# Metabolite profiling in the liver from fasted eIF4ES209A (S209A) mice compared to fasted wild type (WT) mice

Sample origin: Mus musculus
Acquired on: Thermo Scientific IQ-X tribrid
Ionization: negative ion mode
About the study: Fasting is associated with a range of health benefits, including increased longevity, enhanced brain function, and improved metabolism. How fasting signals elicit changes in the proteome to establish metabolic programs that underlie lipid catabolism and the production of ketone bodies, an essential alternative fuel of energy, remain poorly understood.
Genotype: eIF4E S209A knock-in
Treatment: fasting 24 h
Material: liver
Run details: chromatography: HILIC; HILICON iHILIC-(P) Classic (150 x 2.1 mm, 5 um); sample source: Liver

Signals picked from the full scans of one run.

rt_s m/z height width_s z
89 157.123 2.6e7 4 1
89 279.233 1.6e7 6 1
89 255.233 8.7e6 4 1
89 281.249 7.3e6 4 1
89 762.507 6.0e6 4 1
89 171.139 5.6e6 4 1
89 221.082 5.0e6 4 -
89 243.196 2.9e6 4 -
89 253.217 2.4e6 4 1
89 305.179 1.9e6 4 1
89 241.181 1.8e6 4 1
89 313.238 1.8e6 4 1
89 169.123 1.7e6 4 -
89 738.507 1.6e6 4 1
89 277.217 1.6e6 4 1
89 116.929 1.5e6 4 -
89 788.523 1.5e6 4 1
89 91.022 1.4e6 7 -
89 187.134 1.3e6 4 -
89 303.233 1.3e6 4 1
89 269.212 1.2e6 4 1
89 327.233 1.2e6 4 1
89 199.170 1.1e6 4 -
89 501.322 1.0e6 6 1
89 134.047 1.0e6 4 -
89 283.264 9.8e5 6 1
89 227.202 9.2e5 6 1
89 766.538 8.7e5 4 1
89 239.165 8.5e5 4 -
89 790.537 8.3e5 4 1
89 714.507 7.9e5 4 1
89 311.223 7.8e5 4 1
89 297.243 7.5e5 7 1
89 740.521 7.4e5 4 1
89 287.223 6.9e5 6 -
89 270.171 6.5e5 4 -
89 760.491 6.4e5 4 1
89 415.249 5.6e5 6 -
89 301.217 5.5e5 4 -
89 172.007 5.5e5 4 -
89 736.492 5.3e5 4 1
89 285.207 5.2e5 4 1
89 309.222 4.6e5 6 -
89 96.960 4.3e5 4 -
89 321.174 4.2e5 4 -
89 173.118 4.2e5 6 -
89 237.124 4.1e5 9 1
89 496.274 4.1e5 7 -
89 94.981 4.0e5 7 -
89 251.202 4.0e5 4 -
89 74.991 3.7e5 4 -
89 199.134 3.7e5 6 -
89 223.170 3.6e5 4 -
89 225.186 3.5e5 4 -
89 272.187 3.5e5 4 -
89 185.155 3.0e5 4 -
89 167.108 2.9e5 4 -
89 341.233 2.9e5 6 -
89 165.019 2.9e5 4 -
89 225.150 2.8e5 4 -
89 195.139 2.8e5 4 -
89 183.139 2.8e5 4 -
89 165.041 2.8e5 4 -
89 239.060 2.7e5 7 -
89 116.960 2.5e5 4 -
89 389.218 2.5e5 4 -
89 128.035 2.5e5 12 -
89 742.536 2.5e5 4 1
89 712.492 2.5e5 4 -
89 283.191 2.4e5 4 -
89 885.549 2.4e5 4 -
89 297.047 2.3e5 6 -
89 295.228 2.3e5 6 -
89 117.929 2.2e5 4 -
89 309.207 2.1e5 4 -
89 280.059 2.1e5 7 -
89 786.507 2.0e5 4 -
89 329.249 2.0e5 4 -
89 121.029 2.0e5 6 -
89 359.187 1.9e5 4 -
89 293.064 1.9e5 4 -
89 223.028 1.9e5 7 -
89 100.986 1.8e5 4 -
89 89.024 1.8e5 12 -
89 385.223 1.8e5 4 -
90 498.289 5.2e6 9 1
90 202.054 1.5e6 6 -
90 155.108 6.0e5 9 -
90 233.155 4.8e5 6 -
90 374.245 3.7e5 7 1
90 185.118 2.9e5 12 -
90 237.150 1.9e5 6 -
92 143.108 4.4e6 6 1
92 200.129 3.2e6 6 1
92 205.160 9.4e5 6 1
92 201.113 2.7e5 7 -
92 892.570 2.2e5 9 1
92 894.585 2.1e5 9 1
92 870.584 1.9e5 9 1
93 866.555 2.2e6 10 1
93 842.555 1.4e6 10 1
93 211.134 6.5e5 9 1
93 215.165 6.2e5 7 1
93 244.155 3.5e5 6 -
93 258.618 3.4e5 7 2
93 846.584 2.7e5 10 1
93 257.176 2.7e5 10 -
93 198.113 2.6e5 7 -
93 595.319 1.9e5 9 -
93 255.160 1.9e5 10 -
95 818.555 3.3e6 10 1
95 568.268 1.4e6 7 1
95 816.539 6.7e5 10 1
95 291.070 3.7e5 6 -
95 141.092 2.6e5 7 -
95 840.539 2.6e5 9 1
95 697.481 2.1e5 10 -
95 698.487 2.0e5 9 1
95 518.243 2.0e5 6 -
96 619.289 5.7e6 7 1
96 112.986 3.5e6 6 -
96 172.991 1.4e6 6 -
96 544.268 8.9e5 7 1
96 159.103 7.9e5 6 1
96 524.299 7.4e5 6 1
96 361.202 6.6e5 7 1
96 213.150 6.4e5 7 -
96 145.087 4.1e5 6 -
96 207.012 3.8e5 6 -
96 285.126 2.2e5 6 -
96 243.171 1.9e5 6 -
97 599.320 5.2e6 9 1
97 129.092 2.6e6 6 1
97 182.046 1.0e6 6 -
97 171.103 8.3e5 10 1
97 186.114 5.6e5 6 -
97 595.289 2.9e5 10 1
97 597.304 2.8e5 9 1
97 242.160 2.5e5 7 2
97 213.113 1.8e5 10 -
99 116.907 9.3e6 7 1
99 120.901 3.3e6 7 -
99 160.897 2.8e6 7 -
99 162.894 2.7e6 7 1
99 512.269 1.4e6 7 1
99 242.176 5.1e5 6 -
99 224.894 3.8e5 6 -
99 122.898 3.7e5 6 -
99 222.897 3.4e5 6 -
99 165.041 2.1e5 6 -
100 188.952 1.7e7 7 1
100 144.962 1.2e7 7 1
100 192.946 1.9e6 7 1
100 142.100 1.5e6 6 -
100 148.956 1.3e6 7 -
100 142.602 2.5e5 7 -
102 571.289 9.1e5 9 1
102 285.207 5.6e5 9 1
102 163.076 3.8e5 7 -
102 129.056 2.5e5 9 -
103 229.156 2.4e5 6 -
105 172.098 6.4e6 6 1
105 115.076 4.0e6 7 1
105 524.278 2.0e6 9 1
105 187.134 7.9e5 6 1
105 154.990 7.4e5 6 -
105 74.025 4.3e5 7 -
105 216.124 3.2e5 6 -
105 230.122 2.4e5 7 -
105 156.988 2.4e5 6 -
106 480.309 2.0e6 6 1
106 500.278 1.7e6 7 1
106 478.294 1.5e6 7 1
106 283.191 1.3e6 6 1
106 431.228 9.8e5 7 1
106 141.092 6.9e5 6 -
106 215.111 6.2e5 7 2
106 391.285 5.9e5 7 1
106 345.207 4.6e5 6 1
106 449.327 4.4e5 6 1
106 135.945 4.3e5 55 -
106 283.264 3.7e5 9 1
106 185.118 2.2e5 9 1
108 514.284 3.4e7 7 1
108 476.278 1.9e6 7 1
108 281.248 1.2e6 7 1
108 487.306 4.6e5 9 1
108 303.233 4.2e5 9 1
108 325.202 4.0e5 6 1
108 517.285 4.0e5 7 1
108 170.082 3.4e5 7 -
108 365.233 2.2e5 13 1
108 162.097 2.0e5 6 -
108 137.941 1.8e5 38 -
108 343.665 1.8e5 7 2
109 452.278 3.5e6 9 1
109 114.936 2.3e6 9 1
109 279.233 1.4e6 10 1
109 131.071 1.3e6 6 1
109 628.325 1.3e6 9 1
109 205.867 5.0e5 7 -
109 219.864 5.0e5 7 -
109 271.191 4.4e5 7 1
109 221.862 4.4e5 7 -
109 481.236 3.0e5 10 1
109 135.092 2.9e5 7 -
109 202.108 2.7e5 7 -
110 130.931 3.8e6 9 1
110 584.357 3.3e6 10 1
110 255.233 1.2e6 12 1
110 203.869 6.0e5 7 -
110 214.108 4.2e5 9 -
110 214.833 3.8e5 10 -
110 565.362 3.6e5 9 1
110 281.176 3.4e5 7 1
110 212.835 3.4e5 10 -
110 463.283 2.8e5 10 -
110 578.257 2.6e5 9 1
110 206.082 2.4e5 6 -
112 437.267 1.7e6 10 1
112 582.340 1.3e6 10 1
112 604.325 9.2e5 10 1
112 123.902 5.4e5 16 -
112 223.798 5.0e5 9 -
112 253.217 3.7e5 9 1
112 221.800 3.6e5 7 -
112 457.236 3.1e5 9 1
112 157.087 2.9e5 12 1
112 225.796 2.9e5 9 -
112 189.034 2.6e5 6 -
112 146.926 2.5e5 17 -
112 140.084 1.9e5 7 -
113 580.325 3.6e6 10 1
113 433.236 1.8e6 10 1
113 561.331 3.1e5 10 1
113 222.026 2.9e5 6 -
113 459.252 2.8e5 10 -
113 518.325 2.4e5 9 1
113 570.341 2.0e5 9 1
113 173.118 2.0e5 7 -
113 460.258 1.7e5 9 -
115 435.252 1.6e6 10 1
115 180.019 4.6e5 10 1
115 125.900 1.9e5 16 -
115 125.001 1.9e5 10 -
116 556.325 1.2e7 10 1
116 409.236 7.1e6 9 1
116 537.331 1.4e6 10 1
116 494.325 7.8e5 9 1
116 904.568 6.5e5 7 1
116 540.331 3.2e5 9 1
116 194.049 3.1e5 7 1
116 918.584 2.6e5 9 1
116 464.278 2.5e5 9 1
116 227.202 2.4e5 10 1
116 989.657 2.4e5 7 1
116 928.568 2.4e5 9 1
116 208.103 2.1e5 9 2
116 417.213 2.1e5 9 1
116 78.959 1.8e5 12 -
118 158.082 5.3e6 6 1
118 160.044 5.1e5 6 -
118 300.158 4.3e5 9 2
118 74.025 4.2e5 7 -
118 279.160 3.1e5 7 1
118 339.078 3.0e5 7 -
118 199.007 2.0e5 6 -
118 601.323 1.9e5 9 1
119 407.280 3.1e6 7 1
119 101.061 1.3e6 12 1
119 131.071 4.2e5 7 -
119 450.286 4.1e5 7 1
119 554.310 3.2e5 10 1
119 347.223 2.2e5 9 1
119 225.186 2.0e5 9 1
121 261.134 1.9e6 6 1
121 192.066 6.0e5 6 1
121 264.138 2.0e5 7 2
121 379.213 1.8e5 9 1
122 257.176 2.2e6 7 1
122 128.084 1.9e6 7 -
122 126.936 1.3e6 6 -
122 128.933 8.4e5 6 -
122 82.946 6.1e5 6 -
122 84.943 4.3e5 6 -
122 128.586 2.9e5 7 -
124 117.056 6.9e6 7 1
125 277.123 1.4e6 6 1
125 91.022 1.3e6 7 1
125 156.067 1.1e6 6 1
125 194.013 8.9e5 12 1
125 313.099 3.6e5 7 -
125 190.054 3.5e5 6 -
125 93.001 2.9e5 9 -
125 293.150 2.8e5 12 1
125 231.135 2.6e5 7 -
126 121.030 1.3e6 6 1
126 251.129 3.9e5 7 1
126 267.160 3.2e5 7 -
126 133.076 2.6e5 6 -
128 159.103 1.2e6 7 1
128 178.051 1.0e6 6 1
128 175.018 9.5e5 6 -
128 216.124 7.3e5 7 1
128 210.008 2.5e5 6 -
129 255.160 1.6e6 6 1
129 127.076 1.3e6 6 -
129 99.009 1.0e6 4 -
129 295.609 6.0e5 6 2
129 201.113 3.7e5 6 -
129 225.161 3.2e5 6 -
129 188.093 3.1e5 6 -
129 214.108 3.0e5 6 1
129 131.035 2.6e5 4 -
129 202.108 1.8e5 9 -
129 127.578 1.8e5 6 -
131 144.067 8.1e6 6 1
131 253.144 1.2e6 6 -
131 74.025 1.1e6 6 -
131 87.045 1.1e6 7 -
131 180.034 9.2e5 6 1
131 129.056 5.4e5 4 -
131 251.104 4.6e5 6 1
131 247.119 3.5e5 4 -
131 126.069 3.4e5 4 -
131 224.166 3.1e5 6 -
131 599.320 2.9e5 7 1
131 273.171 2.7e5 6 -
131 176.039 2.4e5 6 -
131 381.228 1.7e5 4 -
132 186.077 3.4e5 6 -
139 296.617 8.3e5 12 2
139 133.992 3.2e5 12 1
140 146.908 2.0e5 8 -
145 212.002 3.7e5 9 1
148 121.041 6.4e6 9 1
148 122.044 4.4e5 9 1
152 103.040 4.1e6 6 -
152 137.036 3.0e5 11 1
156 142.051 5.4e5 12 1
159 103.040 9.5e6 11 1
159 217.119 1.9e5 16 1
159 110.976 1.9e5 8 -
160 113.036 6.5e5 8 1
162 162.023 2.8e5 11 1
163 163.018 1.4e6 11 1
163 136.007 5.1e5 11 1
165 115.040 8.6e5 8 1
165 87.009 3.9e5 8 1
170 134.047 2.6e6 11 1
170 248.079 5.7e5 11 1
170 208.029 2.3e5 11 1
171 283.083 2.7e5 11 1
173 296.617 1.0e6 14 2
176 73.029 5.0e5 5 1
176 229.145 2.6e5 13 1
177 131.071 5.2e5 12 1
177 325.108 4.4e5 16 1
179 73.029 1.1e6 11 1
179 130.051 3.9e5 12 1
182 132.012 1.8e6 12 1
184 89.024 1.9e5 16 -
185 129.019 5.6e5 11 1
185 165.019 2.3e5 29 -
187 188.093 1.5e6 10 1
187 166.054 1.4e6 35 1
187 255.233 4.1e5 17 1
187 232.119 2.0e5 13 1
188 187.109 8.4e5 10 1
188 227.067 2.5e5 9 1
190 166.018 1.0e7 12 1
190 111.020 1.4e6 9 1
191 94.981 1.9e5 6 -
196 281.099 3.6e5 9 1
197 103.040 1.8e7 6 1
197 218.103 3.9e6 15 1
199 88.040 3.2e5 15 1
199 210.044 2.2e5 12 1
200 103.040 2.5e7 7 1
203 89.024 7.4e5 5 1
206 103.040 1.6e7 8 -
211 178.018 1.0e6 14 1
215 89.024 1.9e7 9 1
215 90.028 7.9e5 12 -
215 187.042 5.2e5 12 1
215 181.051 1.9e5 14 1
217 249.063 2.2e5 12 1
218 89.024 1.7e7 6 1
218 197.032 3.1e5 11 1
221 160.061 2.5e5 9 1
226 205.065 2.9e5 11 1
229 73.029 2.5e5 9 -
231 134.047 1.1e7 14 1
231 533.186 7.1e5 9 1
231 266.090 5.1e5 11 1
231 302.066 3.0e5 11 1
231 135.044 2.0e5 14 1
232 309.095 1.3e6 11 1
235 199.038 2.1e5 11 1
238 152.002 3.4e6 12 1
